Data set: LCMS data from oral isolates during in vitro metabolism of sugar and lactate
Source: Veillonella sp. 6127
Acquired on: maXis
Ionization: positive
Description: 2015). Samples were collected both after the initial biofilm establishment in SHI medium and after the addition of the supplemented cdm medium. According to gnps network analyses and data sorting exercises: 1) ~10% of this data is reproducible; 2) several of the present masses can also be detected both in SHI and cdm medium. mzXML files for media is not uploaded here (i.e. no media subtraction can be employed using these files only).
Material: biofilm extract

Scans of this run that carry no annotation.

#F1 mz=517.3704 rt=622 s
strong (>30%): 517.3668
medium (5-30%): 329.2173 337.9712 379.1518 436.8503 446.9957 462.1176 470.2260 507.8708 514.0881

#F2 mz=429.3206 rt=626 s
strong (>30%): 429.3159
medium (5-30%): 180.9679 208.9754 239.8931 311.2826 315.2293 329.1750 377.0427 393.2664 407.2094

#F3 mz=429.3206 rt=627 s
strong (>30%): 429.3208
medium (5-30%): 204.9783 222.9269 268.9236 290.1488 304.2178 311.2906 345.1745 374.4040 405.1796

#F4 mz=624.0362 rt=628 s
strong (>30%): 622.0294
medium (5-30%): 477.9863 540.0051
weak (<5%): 393.9699 413.9731 415.9737 455.9877 475.9923 558.0157 624.0321

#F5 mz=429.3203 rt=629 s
strong (>30%): 311.2923 429.3173
medium (5-30%): 267.0406 311.8358 312.2953 363.1833 366.8677 389.2005 398.4735 407.2097

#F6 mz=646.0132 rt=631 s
strong (>30%): 644.0088
medium (5-30%): 327.2289 328.2374 342.2177 343.2198 365.1258 386.1829 529.9206 566.6556 618.7183

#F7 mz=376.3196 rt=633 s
strong (>30%): 376.3171
medium (5-30%): 121.0662 165.1636 180.9546 210.9422 254.9491 289.1667 299.1711 357.1858 360.8999

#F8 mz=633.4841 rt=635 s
strong (>30%): 327.2283 329.2451
medium (5-30%): 224.0070 226.1927 328.2342 329.1462 464.2379 496.1261 558.6069 573.8223

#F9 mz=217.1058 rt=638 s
strong (>30%): 217.1048
medium (5-30%): 122.9457 126.9724 129.0711 143.9736 144.0071 155.9822 196.9243 215.1134 215.1776

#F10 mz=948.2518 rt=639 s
strong (>30%): 325.2101 327.2284
medium (5-30%): 107.9610 328.2308 329.2360 359.2685 376.2047 644.0073 656.8365 794.7701

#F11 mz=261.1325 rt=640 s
strong (>30%): 261.1296
medium (5-30%): 134.0956 134.9381 148.0425 208.1419 238.8555 254.9141 256.9521 259.0937 259.2836

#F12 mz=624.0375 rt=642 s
strong (>30%): 622.0292
medium (5-30%): 393.9709 415.9688 475.9938 477.9904 540.0049
weak (<5%): 327.2256 455.9861 541.0102 558.0146

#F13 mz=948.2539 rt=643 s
strong (>30%): 327.2275 644.0093
medium (5-30%): 104.0494 325.2146 328.2344 329.2395 362.9291 645.0101 763.0615 857.1663

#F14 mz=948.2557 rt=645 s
strong (>30%): 327.2281 328.2283 644.0139
medium (5-30%): 201.0454 325.2126 326.2280 329.2412 330.2460 345.2403 617.1917

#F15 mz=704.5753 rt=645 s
strong (>30%): 184.0720
medium (5-30%): 121.0705 186.0772 266.1632 363.2474 563.5417 644.0135 701.5595 702.5552 704.5659

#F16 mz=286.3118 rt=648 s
strong (>30%): 286.3100
medium (5-30%): 150.1323 163.1465 171.1689 177.1199 177.1623 229.1956 261.0996 269.2291 284.3306

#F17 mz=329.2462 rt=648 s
strong (>30%): 327.2322 329.2447
medium (5-30%): 145.1005 172.0031 205.8940 217.1907 226.9445 287.3116
weak (<5%): 289.2580 327.1848

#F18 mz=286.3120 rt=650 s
strong (>30%): 286.3101
medium (5-30%): 119.0208 135.0075 143.8876 149.1293 169.1077 175.1127 237.8876 269.2234 284.3239

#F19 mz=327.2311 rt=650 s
strong (>30%): 327.2277
medium (5-30%): 164.9871 245.9292 249.0601 249.1764 251.0270 277.9736 286.3110 298.9267 325.2132

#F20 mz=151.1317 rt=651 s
strong (>30%): 134.0962 135.1042
medium (5-30%): 120.0793 136.1061 151.1312
weak (<5%): 106.0619 107.0730 121.0845 135.1365 148.1121

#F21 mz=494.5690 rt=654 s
strong (>30%): 494.5624
medium (5-30%): 128.9874 199.0580 215.0957 226.9505 258.0471 271.3147 327.1740 344.2528 447.9765

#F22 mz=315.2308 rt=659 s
strong (>30%): 315.2293
medium (5-30%): 146.9330 177.0907 184.9411 200.8591 292.1830 295.1946 297.2257 312.3630 313.1796

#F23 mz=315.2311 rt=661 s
strong (>30%): 315.2287
medium (5-30%): 157.1077 184.9818 210.9306 215.0958 265.9262 267.0504 267.9227 280.1413 297.1881

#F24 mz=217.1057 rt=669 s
strong (>30%): 217.1047
medium (5-30%): 98.9747 129.0180 140.9191 156.0395 158.9266 177.0883 188.1379 198.1327 206.1170

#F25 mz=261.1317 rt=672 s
strong (>30%): 261.1287
medium (5-30%): 118.9861 155.0565 178.8724 198.1858 202.9519 204.1445 211.9551 220.8725 245.1216

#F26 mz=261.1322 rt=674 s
strong (>30%): 261.1290
medium (5-30%): 130.0747 154.9449 161.8856 203.1504 218.9659 222.1551 222.9448 225.0956 259.2815

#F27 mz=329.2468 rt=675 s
strong (>30%): 329.2464
medium (5-30%): 133.9805 157.1078 215.1806 242.9175 268.2944 271.2372 286.3126 327.2263 327.2749

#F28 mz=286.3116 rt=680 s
strong (>30%): 286.3116
medium (5-30%): 119.0863 139.1199 157.0928 175.0365 175.1420 199.1116 203.1789 220.8667 226.9417

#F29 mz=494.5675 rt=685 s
strong (>30%): 494.5624
medium (5-30%): 114.0327 155.9425 242.2882 349.9519 391.2368 429.1561 469.7908 475.2240 492.3168

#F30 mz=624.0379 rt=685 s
strong (>30%): 622.0291
medium (5-30%): 393.9728 477.9904 540.0067
weak (<5%): 289.9409 331.9506 413.9757 455.9857 475.9905 558.0151

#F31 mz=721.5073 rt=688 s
strong (>30%): 721.5033
medium (5-30%): 184.0736 205.1239 411.2961 554.3256 577.5575 585.5043 644.0136 716.2117 718.5917

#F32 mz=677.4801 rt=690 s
strong (>30%): 677.4744
medium (5-30%): 200.0112 268.8781 282.2706 323.7633 345.1953 357.7499 378.3270 454.8564 607.7969

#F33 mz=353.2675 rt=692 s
strong (>30%): 353.2662
medium (5-30%): 111.0830 141.9724 184.0728 185.0821 234.1942 268.2715 279.2295 331.2997 335.2932

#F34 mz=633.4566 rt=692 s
strong (>30%): 633.4537
medium (5-30%): 113.0551 178.8911 210.9220 226.9417 227.9592 327.2264 353.2640 390.9102 518.5428

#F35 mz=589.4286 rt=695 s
strong (>30%): 589.4266
medium (5-30%): 276.9496 291.8978 309.2036 430.8154 449.2671 495.0145 505.8239 507.8580 509.6985

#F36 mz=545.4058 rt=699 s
strong (>30%): 545.3990
medium (5-30%): 261.8143 287.2343 305.8448 450.4994 469.2946 480.5754 486.9129 504.9825 542.4647

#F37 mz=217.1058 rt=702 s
strong (>30%): 217.1046
medium (5-30%): 149.0905 158.9993 159.1173 181.0270 205.1382 215.0317
weak (<5%): 177.0168

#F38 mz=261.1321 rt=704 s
strong (>30%): 261.1321
medium (5-30%): 152.9498 181.1555 218.8953 222.1789 223.1946 226.0850 253.8984 259.0842 259.2835

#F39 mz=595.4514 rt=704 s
strong (>30%): 309.2179 310.2210
medium (5-30%): 151.1143 245.9387 327.2314 365.0785 454.1267 579.0163 579.5173 595.4460

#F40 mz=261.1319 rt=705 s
strong (>30%): 261.1305
medium (5-30%): 160.0474 208.1333 216.1040 221.9801 222.1832 239.0401 243.0973

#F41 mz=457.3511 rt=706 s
strong (>30%): 457.3484
medium (5-30%): 224.0993 262.9125 277.0255 289.2242 298.9714 376.8109 387.2552 419.2365 427.8417

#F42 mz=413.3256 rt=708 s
strong (>30%): 413.3227
medium (5-30%): 147.0755 154.8979 172.9913 184.0627 242.8585 262.9296 354.9323 380.2650 385.3816

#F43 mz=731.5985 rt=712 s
strong (>30%): 184.0723
medium (5-30%): 97.0987 98.9846 210.9711 308.2910 376.3178 589.5539 679.8082 716.5472 731.5941

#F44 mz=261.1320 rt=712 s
strong (>30%): 261.1292
medium (5-30%): 118.0718 163.9382 175.1470 189.1711 192.0452 220.0866 222.1807 232.0808 245.2245

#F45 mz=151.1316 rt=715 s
strong (>30%): 134.0960 135.1039
medium (5-30%): 120.0807 136.1069 151.1300
weak (<5%): 106.0650 107.0752 116.0585 121.0855 122.0947

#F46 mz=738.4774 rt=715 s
strong (>30%): 184.0747 738.4721
medium (5-30%): 314.2763 442.7857 604.7297 710.0309 734.5774 735.5684 735.9460 736.5163

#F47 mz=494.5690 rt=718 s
strong (>30%): 494.5641
medium (5-30%): 242.2796 308.8698 334.2497 408.9039 426.2995
weak (<5%): 186.1395 260.1616 265.2355 427.2534

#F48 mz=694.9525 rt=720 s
strong (>30%): 694.9483
medium (5-30%): 133.0887 184.0727 185.0781 186.0797 380.1913 385.1668 656.2298 691.4274 692.5582

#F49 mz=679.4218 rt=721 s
strong (>30%): 679.4169
medium (5-30%): 184.0762 276.1617 306.2765 323.1871 366.2811 463.2480 591.0940 677.3957 677.4297

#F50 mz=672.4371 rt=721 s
strong (>30%): 672.4322
medium (5-30%): 184.0742 221.1357 222.1373 250.1922 313.1411 535.5192 669.3917 669.4285 669.9745

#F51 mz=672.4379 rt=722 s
strong (>30%): 672.4308
weak (<5%): 158.9642 264.9568 350.2441 407.1492 475.3193 650.6337 657.5244 663.8532 670.3433

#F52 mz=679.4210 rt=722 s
strong (>30%): 679.4191
medium (5-30%): 97.1026 134.9983 184.0735 242.1395 267.1155 293.1195 340.3610 467.2789 677.3999

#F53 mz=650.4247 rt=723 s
strong (>30%): 650.4173
medium (5-30%): 647.4615
weak (<5%): 125.0622 362.8611 369.1548 444.7980 458.2627 461.3737 502.9049 614.0622

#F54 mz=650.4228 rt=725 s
strong (>30%): 650.4196
weak (<5%): 285.2173 343.1165 347.1873 362.9292 408.7409 428.9292 434.3166 451.2598 648.4476

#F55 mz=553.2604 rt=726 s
strong (>30%): 134.9983 161.1353 189.0479 264.2738 302.9316 344.8663 369.3460 376.8034 430.1461 551.5162

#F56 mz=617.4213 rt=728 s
strong (>30%): 144.0740 217.1205 249.0697 306.2905 312.8947 329.2426 334.1625 477.9932 539.9987 617.4149

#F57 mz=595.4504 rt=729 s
strong (>30%): 309.2195
medium (5-30%): 166.0938 269.1425 310.2248 311.2324 327.2270 329.2457 425.8994 557.4081 592.5132

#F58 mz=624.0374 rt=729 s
strong (>30%): 622.0285
medium (5-30%): 477.9850 540.0020 558.0131
weak (<5%): 289.9479 353.9554 393.9723 415.9723 475.9973 624.0339

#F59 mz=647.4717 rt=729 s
strong (>30%): 644.0168 647.4702
medium (5-30%): 133.8975 158.9616 200.9523 358.9064 359.2119 507.7903 573.7937 645.0021

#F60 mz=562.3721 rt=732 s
strong (>30%): 562.3679
medium (5-30%): 135.0005 177.1041 221.1388 243.1532 257.1017 332.0338 492.8599 517.9672 559.3907
